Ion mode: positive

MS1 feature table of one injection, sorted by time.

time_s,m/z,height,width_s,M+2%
3,159.974,7.1e0,6,-
4,128.952,3.2e1,4,-
6,111.026,6.1e0,4,-
8,100.514,6.1e0,4,-
8,102.089,7.1e0,5,-
9,135.952,1.0e1,4,-
9,159.970,1.0e1,3,-
10,117.938,1.4e1,5,-
11,186.960,2.3e1,3,-
13,145.933,1.9e1,5,-
14,130.971,4.3e1,3,-
16,101.966,7.1e0,5,-
18,156.969,9.1e0,5,-
19,115.963,9.6e0,3,-
20,139.965,1.2e1,14,-
21,112.960,8.1e0,9,-
23,142.967,1.4e1,8,-
24,258.894,7.1e0,3,-
24,139.970,1.1e1,7,-
25,118.942,6.8e0,6,-
28,145.967,7.0e0,4,-
29,113.967,4.7e1,14,-
30,241.882,8.1e0,3,-
32,128.955,3.8e1,17,-
32,258.891,8.4e0,4,-
33,143.960,2.1e1,7,-
33,117.940,1.5e1,4,-
34,118.947,9.1e0,2,-
35,117.947,1.0e1,7,-
35,112.956,6.1e0,4,-
36,113.966,3.9e1,7,-
37,143.963,1.6e1,3,-
38,128.957,2.9e1,4,-
38,159.963,9.6e0,5,-
38,186.963,2.4e1,9,-
38,135.950,1.3e1,2,-
39,113.969,3.8e1,3,-
39,145.934,2.2e1,12,-
41,146.166,4.6e1,4,-
42,301.900,4.7e1,4,-
42,152.040,3.2e1,3,-
42,328.905,1.4e1,4,-
43,583.900,4.6e1,3,-
43,899.808,4.4e1,4,-
43,870.828,4.4e1,3,-
43,727.864,4.0e1,4,-
43,475.786,3.8e1,2,-
43,297.949,3.3e1,4,-
43,116.988,3.1e1,4,-
43,902.778,2.7e1,4,-
43,884.805,2.6e1,3,-
43,156.015,1.8e1,4,-
43,1071.790,1.4e1,3,-
43,337.974,1.3e1,3,-
43,153.954,1.1e1,3,-
43,497.921,4.8e1,4,-
43,445.842,4.6e1,4,-
43,584.895,4.5e1,4,-
43,786.814,4.4e1,3,-
43,529.879,4.3e1,4,-
43,110.311,4.1e1,3,-
43,728.854,3.5e1,2,-
43,115.993,2.8e1,4,-
43,815.799,2.3e1,3,-
43,714.807,2.3e1,4,-
44,446.837,3.9e1,3,-
44,123.043,3.9e1,4,-
44,783.834,3.4e1,2,-
44,149.955,3.3e1,4,-
44,117.947,2.5e1,3,-
44,712.801,2.4e1,4,-
44,759.817,2.0e1,3,-
44,528.885,5.0e1,4,-
44,483.855,4.2e1,4,-
44,133.002,3.4e1,4,-
44,354.943,2.2e1,3,-
44,227.990,1.9e1,5,-
45,369.882,1.9e1,5,-
47,610.722,5.1e1,3,-
48,1106.424,4.6e1,2,-
50,446.760,5.0e1,4,-
51,322.978,2.8e1,3,-
52,660.770,1.8e1,3,-
52,203.057,4.8e1,4,-
52,176.896,2.9e1,3,-
52,118.090,2.8e1,3,-
55,204.089,3.1e1,3,-
56,112.053,4.5e1,2,-
56,696.726,3.5e1,2,-
56,941.814,2.8e1,3,-
56,396.046,2.2e1,6,-
57,304.160,2.2e1,4,-
57,455.016,3.7e1,3,-
57,861.132,3.0e1,3,-
58,625.078,4.4e1,3,-
59,169.015,4.8e1,3,-
59,569.130,3.6e1,3,-
59,624.067,3.0e1,4,-
59,897.067,2.2e1,5,-
59,143.040,1.6e1,4,-
59,210.941,1.9e1,3,-
59,125.025,1.5e1,2,-
60,123.049,3.0e1,7,-
60,278.038,2.3e1,4,-
61,165.058,3.2e1,7,-
61,797.135,3.0e1,4,-
61,275.994,2.4e1,5,-
61,127.038,2.1e1,3,-
62,530.074,1.1e1,5,-
62,738.152,2.4e1,5,-
62,739.151,2.0e1,5,-
62,837.132,1.9e1,2,-
62,475.189,1.6e1,5,-
63,554.967,1.3e1,5,-
63,105.112,1.2e1,3,-
63,134.046,2.5e1,14,-
63,1203.211,7.1e0,4,-
63,113.029,6.1e0,8,-
64,145.051,2.0e1,7,-
64,524.205,8.1e0,5,-
64,106.050,7.1e0,6,-
64,105.108,1.1e1,4,-
65,264.028,3.4e1,3,-
66,210.944,2.1e1,7,-
66,531.056,2.0e1,3,-
66,175.125,1.5e1,4,-
67,247.049,4.2e1,10,-
67,205.956,1.7e1,4,-
68,291.024,2.3e1,4,-
69,157.013,3.2e1,8,-
69,486.060,1.0e1,6,-
70,489.198,1.6e1,3,-
70,147.076,3.4e1,5,-
70,258.112,1.4e1,5,-
70,116.039,1.1e1,6,-
71,157.019,2.5e1,5,-
71,189.041,1.7e1,3,-
71,115.045,1.5e1,5,-
72,557.129,1.4e1,4,-
72,113.965,1.0e1,5,-
72,314.982,6.2e0,8,-
72,104.066,1.1e1,4,-
72,463.078,6.4e0,3,-
73,158.965,7.1e0,5,-
73,454.005,6.7e0,3,-
73,543.139,4.9e1,5,-
73,393.988,2.1e1,3,-
73,145.050,9.6e0,4,-
73,460.188,9.1e0,7,-
73,590.057,7.1e0,3,-
73,175.121,7.1e0,4,-
74,306.000,1.2e1,4,-
74,143.960,8.1e0,5,-
74,589.080,2.7e1,6,-
74,201.959,1.4e1,4,-
76,396.041,2.7e1,4,-
76,110.012,9.1e0,6,-
76,139.008,4.7e1,9,-
76,113.966,7.3e0,3,-
77,116.066,1.4e1,2,-
77,392.990,1.2e1,8,-
77,263.961,1.2e1,3,-
77,143.034,9.1e0,4,-
77,127.039,2.0e1,7,-
78,115.040,2.0e1,13,-
78,544.074,2.0e1,3,-
78,338.110,1.9e1,3,-
78,174.078,1.8e1,3,-
79,460.212,5.1e1,3,-
79,152.059,4.7e1,5,-
79,365.109,3.6e1,5,-
79,133.060,2.4e1,5,-
79,145.970,1.5e1,4,-
79,101.029,1.4e1,4,-
80,308.095,4.4e1,4,-
80,645.182,1.2e1,4,-
80,138.057,7.9e0,4,-
80,157.014,3.6e1,6,-
80,189.043,2.6e1,8,-
80,169.016,1.0e1,3,-
81,157.018,2.9e1,8,-
81,391.985,1.6e1,4,-
82,141.024,8.1e0,4,-
82,127.043,2.0e1,5,-
83,165.061,4.7e1,7,-
83,102.052,7.8e0,4,-
84,116.078,9.1e0,8,-
84,147.077,2.0e1,4,-
84,115.042,1.4e1,5,-
84,426.008,1.1e1,3,-
85,275.993,1.2e1,4,-
85,104.054,4.4e1,6,-
85,383.070,1.8e1,3,-
85,419.978,1.7e1,4,-
85,101.024,6.7e0,3,-
86,113.968,1.6e1,4,-
86,102.056,1.5e1,5,-
86,152.053,1.1e1,7,-
86,134.040,2.0e1,4,-
87,143.038,3.2e1,3,-
87,243.997,2.2e1,4,-
87,589.074,1.9e1,4,-
87,436.985,8.1e0,5,-
87,130.970,1.2e1,4,-
88,335.952,2.0e1,4,-
88,158.965,1.7e1,3,-
88,464.993,1.7e1,3,-
88,118.087,1.5e1,8,-
88,187.023,1.4e1,3,-
88,364.073,1.2e1,4,-
89,141.020,5.3e1,6,-
90,123.011,3.0e1,5,-
90,175.119,9.7e0,4,-
90,116.070,8.1e0,3,-
90,421.014,2.8e1,5,-
90,133.067,1.4e1,5,-
90,120.067,9.1e0,4,-
91,148.063,3.9e1,8,-
91,193.036,3.0e1,4,-
91,453.003,2.9e1,5,-
91,426.002,1.1e1,4,-
91,338.186,2.2e1,6,-
91,140.012,1.9e1,6,-
92,175.028,4.6e1,4,-
92,201.960,2.3e1,13,-
92,431.945,2.0e1,5,-
93,335.944,2.5e1,4,-
93,674.201,2.0e1,6,-
93,127.042,1.3e1,8,-
93,245.947,8.1e0,3,-
93,102.091,6.2e0,3,-
93,115.037,1.2e1,4,-
94,113.967,1.6e1,3,-
94,726.127,7.1e0,5,-
94,246.151,1.2e1,6,-
95,130.971,1.8e1,6,-
96,287.985,1.2e1,4,-
96,189.037,8.5e0,6,-
96,440.047,8.1e0,4,-
97,128.950,1.4e1,8,-
97,147.080,1.4e1,4,-
97,322.096,1.3e1,4,-
98,256.130,4.1e1,6,-
98,382.035,1.1e1,4,-
98,187.109,8.1e0,4,-
98,211.974,9.1e0,4,-
99,524.202,1.7e1,3,-
99,170.084,2.1e1,8,-
99,276.000,1.4e1,7,-
100,147.049,1.4e1,5,-
100,130.967,1.5e1,5,-
100,111.015,7.1e0,3,-
100,119.047,6.1e0,4,-
101,322.089,2.2e1,4,-
102,143.037,1.2e1,8,-
102,120.066,8.1e0,5,-
102,141.962,4.5e1,10,-
102,143.961,1.6e1,7,-
102,139.019,1.1e1,3,-
102,145.932,8.1e0,4,-
103,127.038,1.1e1,5,-
104,127.042,7.4e0,5,-
105,128.954,1.8e1,6,-
106,169.017,8.4e0,4,-
106,121.069,1.8e1,11,-
107,564.188,6.2e0,3,-
108,124.051,3.3e1,8,-
108,148.061,1.4e1,4,-
108,104.113,1.4e1,3,-
108,741.163,8.1e0,4,-
109,106.054,9.1e0,4,-
109,673.180,1.8e1,3,-
109,391.017,1.4e1,4,-
109,387.093,1.0e1,3,-
110,263.968,7.1e0,5,-
110,130.972,1.9e1,7,-
110,128.955,1.8e1,2,-
111,381.094,1.2e1,5,-
111,129.022,1.1e1,8,-
111,564.197,7.1e0,3,-
112,166.061,5.2e1,4,-
112,213.982,2.4e1,4,-
112,205.121,2.3e1,5,-
112,361.012,1.5e1,3,-
112,243.042,8.4e0,3,-
113,119.050,4.5e1,5,-
113,290.984,3.5e1,4,-
113,538.124,3.3e1,5,-
113,524.200,2.8e1,4,-
113,298.569,2.6e1,4,-
113,148.057,1.5e1,4,-
113,292.981,8.2e0,2,-
113,668.978,7.1e0,3,-
114,219.139,5.3e1,5,-
114,152.059,3.9e1,3,-
114,829.284,9.1e0,5,-
114,111.023,8.8e0,7,-
114,118.083,8.1e0,2,-
115,247.136,2.5e1,4,-
115,219.050,1.9e1,4,-
115,171.118,9.1e0,3,-
116,170.046,2.9e1,4,-
116,169.013,3.9e1,5,-
116,368.160,1.2e1,4,-
118,260.166,5.2e1,7,-
118,121.063,1.4e1,5,-
120,166.086,9.8e0,4,-
120,128.957,2.9e1,5,-
122,193.131,1.6e1,4,-
123,478.221,7.1e0,6,-
125,130.968,3.0e1,3,-
125,171.113,1.3e1,5,-
126,141.961,4.7e1,12,-
126,184.064,3.7e1,5,-
126,114.973,1.3e1,5,-
127,428.040,1.5e1,4,-
127,316.150,1.6e1,4,-
127,166.050,6.4e0,4,-
129,202.961,1.1e1,5,-
129,422.121,2.5e1,4,-
129,186.960,1.6e1,4,-
129,156.033,1.2e1,3,-
130,241.157,1.9e1,5,-
130,129.105,9.1e0,3,-
130,478.123,4.9e1,4,-
130,385.029,1.2e1,4,-
130,143.033,8.1e0,4,-
131,481.110,4.3e1,5,-
131,483.112,1.0e1,4,-
131,221.095,2.3e1,3,-
132,569.143,2.6e1,3,-
132,128.957,3.0e1,4,-
132,208.064,1.2e1,3,-
133,111.023,1.6e1,13,-
133,113.966,3.7e1,23,-
133,189.125,1.3e1,3,-
134,375.190,1.2e1,7,-
134,130.054,1.2e1,3,-
134,115.971,8.8e0,6,-
135,130.968,3.1e1,13,-
135,141.965,4.1e1,5,-
135,206.100,1.5e1,4,-
136,335.135,3.2e1,4,-
136,151.095,1.9e1,3,-
136,158.003,1.4e1,4,-
136,160.078,3.0e1,2,-
137,239.107,1.6e1,5,-
137,128.954,3.3e1,21,-
137,303.154,2.2e1,3,-
138,286.148,4.0e1,4,-
138,347.203,1.9e1,5,-
139,320.182,1.0e1,3,-
139,445.254,1.3e1,4,-
141,554.723,1.3e1,2,-
141,190.124,1.2e1,5,-
141,215.143,3.1e1,6,-
142,374.117,2.9e1,2,-
142,216.138,9.4e0,3,-
142,314.178,2.0e1,3,-
143,141.960,3.5e1,6,-
143,275.117,2.1e1,6,-
143,186.964,1.7e1,7,-
143,143.967,1.1e1,4,-
144,318.175,2.7e1,4,-
145,179.051,4.1e1,4,-
145,328.199,2.0e1,5,-
146,121.086,2.4e1,4,-
146,187.062,2.2e1,4,-
146,112.961,1.0e1,3,-
147,169.051,5.0e1,3,-
147,230.104,1.0e1,3,-
147,115.967,8.1e0,3,-
147,113.056,7.1e0,4,-
148,454.188,1.3e1,4,-
148,143.038,7.1e0,3,-
148,316.188,7.1e0,4,-
148,173.129,7.1e0,4,-
149,443.177,2.5e1,3,-
149,141.961,3.8e1,21,-
149,171.154,1.1e1,4,-
150,349.999,5.3e1,4,-
150,116.073,2.4e1,3,-
151,286.192,2.9e1,3,-
151,150.060,7.1e0,4,-
152,107.055,2.4e1,5,-
152,376.181,1.4e1,3,-
153,452.178,3.7e1,3,-
153,166.011,9.5e0,5,-
154,745.366,3.9e1,4,-
154,171.034,2.5e1,7,-
154,186.963,1.9e1,5,-
156,155.001,1.0e1,7,-
156,206.049,2.0e1,3,-
156,145.931,1.1e1,5,-
157,141.966,3.4e1,7,-
157,295.135,2.5e1,4,-
158,128.951,3.1e1,10,-
159,155.036,4.0e1,3,-
159,227.111,3.7e1,4,-
159,185.166,7.9e0,6,-
